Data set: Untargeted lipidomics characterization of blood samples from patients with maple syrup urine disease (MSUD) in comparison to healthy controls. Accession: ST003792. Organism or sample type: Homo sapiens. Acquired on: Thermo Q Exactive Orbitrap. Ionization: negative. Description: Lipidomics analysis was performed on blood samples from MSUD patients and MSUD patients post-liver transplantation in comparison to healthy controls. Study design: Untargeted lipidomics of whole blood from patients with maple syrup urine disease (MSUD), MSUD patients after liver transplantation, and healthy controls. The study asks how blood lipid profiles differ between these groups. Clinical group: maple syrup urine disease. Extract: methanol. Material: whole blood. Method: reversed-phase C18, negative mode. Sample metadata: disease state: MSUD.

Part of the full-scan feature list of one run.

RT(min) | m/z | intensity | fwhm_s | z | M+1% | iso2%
0.48 | 309.2075 | 2.6e4 | 8 | - | - | -
0.48 | 134.0460 | 1.9e4 | 17 | - | - | -
0.48 | 204.0259 | 1.5e4 | 57 | - | - | -
0.48 | 357.2651 | 1.1e4 | 3 | - | - | -
0.48 | 306.0675 | 1.1e4 | 9 | - | - | -
0.49 | 149.0473 | 3.0e4 | 5 | - | - | -
0.49 | 234.1247 | 2.0e4 | 39 | - | - | -
0.49 | 295.1916 | 1.5e4 | 10 | - | - | -
0.49 | 165.0547 | 1.2e4 | 8 | - | - | -
0.49 | 165.0741 | 1.2e4 | 4 | - | - | -
0.49 | 212.1118 | 1.1e4 | 8 | - | - | -
0.49 | 277.0737 | 1.1e4 | 3 | - | - | -
0.49 | 205.0726 | 7.9e3 | 5 | - | - | -
0.49 | 351.9978 | 7.6e3 | 3 | - | - | -
0.50 | 202.0257 | 1.5e5 | 123 | - | - | -
0.50 | 319.0084 | 1.7e4 | 19 | - | - | -
0.50 | 156.8938 | 1.7e4 | 39 | - | - | -
0.50 | 134.8638 | 1.5e4 | 7 | - | - | -
0.50 | 225.1492 | 9.9e3 | 5 | - | - | -
0.50 | 225.1858 | 9.8e3 | 12 | - | - | -
0.51 | 351.2180 | 7.7e4 | 14 | 1 | 24 | -
0.51 | 354.0617 | 2.2e4 | 21 | - | - | -
0.51 | 186.1129 | 1.5e4 | 40 | - | - | -
0.51 | 195.1385 | 1.4e4 | 29 | - | - | -
0.51 | 329.2489 | 1.0e4 | 4 | - | - | -
0.51 | 193.1228 | 1.1e4 | 6 | - | - | -
0.52 | 673.1875 | 1.0e5 | 5 | 1 | 37 | 10
0.52 | 169.1225 | 3.7e4 | 6 | - | - | -
0.52 | 643.2778 | 1.2e4 | 5 | - | - | -
0.52 | 379.2492 | 1.2e4 | 12 | - | - | -
0.52 | 231.0901 | 7.1e3 | 4 | - | - | -
0.53 | 507.2238 | 2.0e5 | 5 | 1 | 29 | -
0.53 | 545.1799 | 1.3e4 | 3 | - | - | -
0.53 | 299.2594 | 7.8e3 | 7 | - | - | -
0.54 | 126.0548 | 3.3e4 | 50 | - | - | -
0.54 | 239.1290 | 1.6e4 | 8 | - | - | -
0.54 | 267.1718 | 8.1e3 | 6 | - | - | -
0.55 | 318.9804 | 4.6e4 | 7 | - | - | -
0.55 | 203.0287 | 3.0e4 | 103 | - | - | -
0.55 | 313.2388 | 2.5e4 | 9 | - | - | -
0.55 | 201.0208 | 1.5e4 | 2 | - | - | -
0.55 | 173.0712 | 8.6e3 | 3 | - | - | -
0.55 | 255.2219 | 8.5e3 | 4 | - | - | -
0.55 | 161.9347 | 8.4e3 | 4 | - | - | -
0.55 | 311.2960 | 7.0e3 | 6 | - | - | -
0.56 | 362.9702 | 1.7e4 | 7 | - | - | -
0.56 | 241.0722 | 1.5e4 | 9 | - | - | -
0.56 | 717.3148 | 1.5e4 | 5 | - | - | -
0.56 | 448.3073 | 9.4e4 | 4 | 1 | 29 | -
0.56 | 131.0347 | 1.6e4 | 3 | - | - | -
0.57 | 335.2233 | 3.5e4 | 7 | - | - | -
0.57 | 395.1903 | 1.0e4 | 4 | - | - | -
0.57 | 254.1511 | 8.4e3 | 3 | - | - | -
0.58 | 230.1396 | 5.7e4 | 62 | - | - | -
0.58 | 327.1355 | 2.7e4 | 7 | - | - | -
0.58 | 140.0342 | 9.2e3 | 3 | - | - | -
0.58 | 281.2406 | 9.0e3 | 14 | - | - | -
0.58 | 255.2470 | 8.7e3 | 11 | - | - | -
0.58 | 288.1821 | 8.5e3 | 5 | - | - | -
0.58 | 220.9957 | 8.2e3 | 4 | - | - | -
0.58 | 224.0277 | 9.8e3 | 13 | - | - | -
0.58 | 328.2367 | 8.5e3 | 7 | - | - | -
0.58 | 430.2963 | 8.1e3 | 3 | - | - | -
0.59 | 205.1229 | 1.0e4 | 17 | - | - | -
0.59 | 286.2026 | 9.9e3 | 5 | - | - | -
0.59 | 278.9293 | 9.2e3 | 14 | - | - | -
0.59 | 215.1286 | 7.9e3 | 7 | - | - | -
0.59 | 174.9332 | 7.0e3 | 4 | - | - | -
0.60 | 610.3367 | 1.2e4 | 15 | - | - | -
0.60 | 611.2513 | 1.1e4 | 6 | - | - | -
0.60 | 297.0474 | 8.8e3 | 2 | - | - | -
0.60 | 360.9711 | 8.3e3 | 8 | - | - | -
0.61 | 208.0975 | 2.1e4 | 7 | - | - | -
0.61 | 201.0211 | 1.4e4 | 6 | - | - | -
0.62 | 664.1634 | 1.7e4 | 11 | - | - | -
0.62 | 333.2075 | 1.1e4 | 9 | - | - | -
0.62 | 185.1111 | 1.1e4 | 22 | - | - | -
0.62 | 298.9319 | 1.0e4 | 25 | - | - | -
0.62 | 449.1504 | 9.0e3 | 2 | - | - | -
0.62 | 137.0232 | 6.9e3 | 6 | - | - | -
0.64 | 251.1402 | 8.3e3 | 4 | - | - | -
0.64 | 291.1464 | 8.1e3 | 4 | - | - | -
0.64 | 202.0287 | 3.8e4 | 3 | - | - | -
0.64 | 164.8946 | 1.3e4 | 38 | - | - | -
0.64 | 142.0862 | 9.8e3 | 51 | - | - | -
0.64 | 196.0973 | 9.8e3 | 12 | - | - | -
0.64 | 133.0130 | 9.3e3 | 6 | - | - | -
0.64 | 190.0616 | 8.8e3 | 7 | - | - | -
0.64 | 206.1295 | 8.5e3 | 3 | - | - | -
0.64 | 158.0352 | 6.7e3 | 4 | - | - | -
0.65 | 172.0970 | 2.0e4 | 43 | - | - | -
0.65 | 159.0765 | 9.8e3 | 15 | - | - | -
0.65 | 184.1085 | 9.5e3 | 9 | - | - | -
0.65 | 188.1286 | 8.4e3 | 4 | - | - | -
0.66 | 131.0353 | 2.5e4 | 10 | - | - | -
0.66 | 288.1820 | 9.1e3 | 10 | - | - | -
0.66 | 246.1355 | 8.3e3 | 5 | - | - | -
0.66 | 294.1463 | 8.0e3 | 8 | - | - | -
0.66 | 256.1203 | 7.2e3 | 4 | - | - | -
0.66 | 129.0180 | 6.3e3 | 3 | - | - | -
0.66 | 665.1674 | 8.6e3 | 8 | - | - | -
0.66 | 152.0900 | 8.1e3 | 7 | - | - | -
0.67 | 241.1446 | 8.0e3 | 2 | - | - | -
0.68 | 724.1849 | 2.8e4 | 12 | - | - | -
0.68 | 212.1118 | 1.2e4 | 29 | - | - | -
0.68 | 250.1561 | 1.9e4 | 37 | - | - | -
0.68 | 173.0923 | 1.3e4 | 45 | - | - | -
0.68 | 231.0882 | 7.4e3 | 3 | - | - | -
0.68 | 210.1132 | 6.8e3 | 5 | - | - | -
0.69 | 481.2811 | 1.9e4 | 7 | - | - | -
0.69 | 245.1506 | 1.1e4 | 24 | - | - | -
0.69 | 174.1128 | 8.5e3 | 8 | - | - | -
0.69 | 255.2470 | 8.3e3 | 7 | - | - | -
0.69 | 159.0554 | 7.8e3 | 5 | - | - | -
0.69 | 286.1665 | 7.1e3 | 6 | - | - | -
0.69 | 166.0501 | 6.9e3 | 2 | - | - | -
0.71 | 135.0552 | 2.6e4 | 42 | - | - | -
0.71 | 214.1891 | 8.7e3 | 6 | - | - | -
0.71 | 216.1238 | 3.1e4 | 52 | - | - | -
0.71 | 159.8929 | 1.8e4 | 39 | - | - | -
0.71 | 322.1775 | 9.6e3 | 5 | - | - | -
0.71 | 255.1244 | 9.3e3 | 9 | - | - | -
0.71 | 260.1406 | 8.9e3 | 6 | - | - | -
0.71 | 262.9554 | 7.9e3 | 5 | - | - | -
0.71 | 267.1353 | 7.7e3 | 14 | - | - | -
0.71 | 327.1930 | 7.2e3 | 3 | - | - | -
0.71 | 329.2490 | 7.2e3 | 2 | - | - | -
0.71 | 158.0353 | 7.2e3 | 4 | - | - | -
0.72 | 297.0473 | 7.6e3 | 2 | - | - | -
0.73 | 725.1875 | 1.3e4 | 13 | - | - | -
0.73 | 248.5818 | 1.9e4 | 11 | - | - | -
0.73 | 193.1228 | 7.3e3 | 3 | - | - | -
0.73 | 186.1574 | 7.1e3 | 4 | - | - | -
0.73 | 132.8989 | 6.7e3 | 6 | - | - | -
0.74 | 498.1711 | 1.2e4 | 12 | - | - | -
0.75 | 267.1142 | 1.2e5 | 10 | - | - | -
0.75 | 389.2702 | 7.6e3 | 4 | - | - | -
0.76 | 248.0801 | 6.6e4 | 16 | - | - | -
0.76 | 159.0139 | 1.8e4 | 58 | - | - | -
0.76 | 299.2594 | 9.4e3 | 15 | - | - | -
0.76 | 134.8934 | 1.3e5 | 34 | - | - | -
0.76 | 497.1679 | 3.9e4 | 13 | - | - | -
0.76 | 201.0212 | 1.7e4 | 9 | - | - | -
0.76 | 283.1106 | 1.5e4 | 7 | - | - | -
0.76 | 245.1403 | 1.3e4 | 38 | - | - | -
0.76 | 270.2159 | 1.0e4 | 5 | - | - | -
0.76 | 416.3103 | 6.9e3 | 7 | - | - | -
0.77 | 143.0451 | 1.5e5 | 42 | - | - | -
0.77 | 137.0708 | 7.5e4 | 48 | - | - | -
0.77 | 165.0660 | 5.5e4 | 46 | - | - | -
0.77 | 136.8904 | 4.7e4 | 29 | - | - | -
0.77 | 194.0929 | 4.1e4 | 39 | - | - | -
0.77 | 179.0818 | 3.9e4 | 40 | - | - | -
0.77 | 222.1246 | 3.5e4 | 38 | - | - | -
0.77 | 209.1291 | 3.5e4 | 47 | - | - | -
0.77 | 447.1349 | 3.4e4 | 9 | 1 | 24 | -
0.77 | 183.0767 | 3.3e4 | 46 | - | - | -
0.77 | 162.8925 | 2.9e4 | 45 | - | - | -
0.77 | 138.0661 | 2.5e4 | 35 | - | - | -
0.77 | 211.1447 | 2.4e4 | 44 | - | - | -
0.77 | 169.0610 | 2.2e4 | 47 | - | - | -
0.77 | 133.0395 | 2.2e4 | 40 | - | - | -
0.77 | 177.0661 | 1.8e4 | 37 | - | - | -
0.77 | 202.1079 | 1.8e4 | 41 | - | - | -
0.77 | 221.1041 | 1.8e4 | 21 | - | - | -
0.77 | 180.1134 | 1.6e4 | 40 | - | - | -
0.77 | 160.0605 | 1.6e4 | 40 | - | - | -
0.77 | 152.0455 | 1.5e4 | 28 | - | - | -
0.77 | 244.1201 | 1.5e4 | 34 | - | - | -
0.77 | 210.0881 | 1.5e4 | 31 | - | - | -
0.77 | 263.1515 | 1.5e4 | 35 | - | - | -
0.77 | 186.0776 | 1.5e4 | 29 | - | - | -
0.77 | 246.1249 | 1.4e4 | 27 | - | - | -
0.77 | 154.1057 | 1.2e4 | 40 | - | - | -
0.77 | 237.1357 | 1.1e4 | 23 | - | - | -
0.77 | 155.0452 | 1.1e4 | 42 | - | - | -
0.77 | 156.0768 | 1.1e4 | 33 | - | - | -
0.77 | 205.0725 | 1.0e4 | 18 | - | - | -
0.77 | 163.0504 | 9.6e3 | 30 | - | - | -
0.77 | 260.1406 | 9.4e3 | 11 | - | - | -
0.77 | 223.1198 | 8.8e3 | 8 | - | - | -
0.77 | 140.0341 | 8.7e3 | 58 | - | - | -
0.77 | 278.1512 | 7.4e3 | 2 | - | - | -
0.78 | 162.0663 | 4.4e4 | 39 | - | - | -
0.78 | 157.0609 | 2.4e4 | 49 | - | - | -
0.78 | 241.1193 | 2.2e4 | 53 | - | - | -
0.78 | 224.1039 | 1.5e4 | 37 | - | - | -
0.78 | 246.1357 | 1.1e4 | 13 | - | - | -
0.78 | 228.1603 | 1.0e4 | 35 | - | - | -
0.78 | 190.0615 | 7.8e3 | 10 | - | - | -
0.79 | 183.1383 | 1.4e4 | 15 | - | - | -
0.79 | 158.8921 | 1.2e4 | 31 | - | - | -
0.79 | 251.1151 | 1.2e4 | 32 | - | - | -
0.79 | 216.1140 | 1.0e4 | 26 | - | - | -
0.79 | 449.1506 | 1.0e4 | 3 | - | - | -
0.79 | 277.1671 | 9.8e3 | 22 | - | - | -
0.79 | 133.0130 | 9.5e3 | 6 | - | - | -
0.80 | 164.0820 | 1.4e5 | 44 | 1 | 11 | 29
0.80 | 153.1023 | 1.2e5 | 51 | - | - | -
0.80 | 127.0864 | 9.8e4 | 43 | 1 | 10 | -
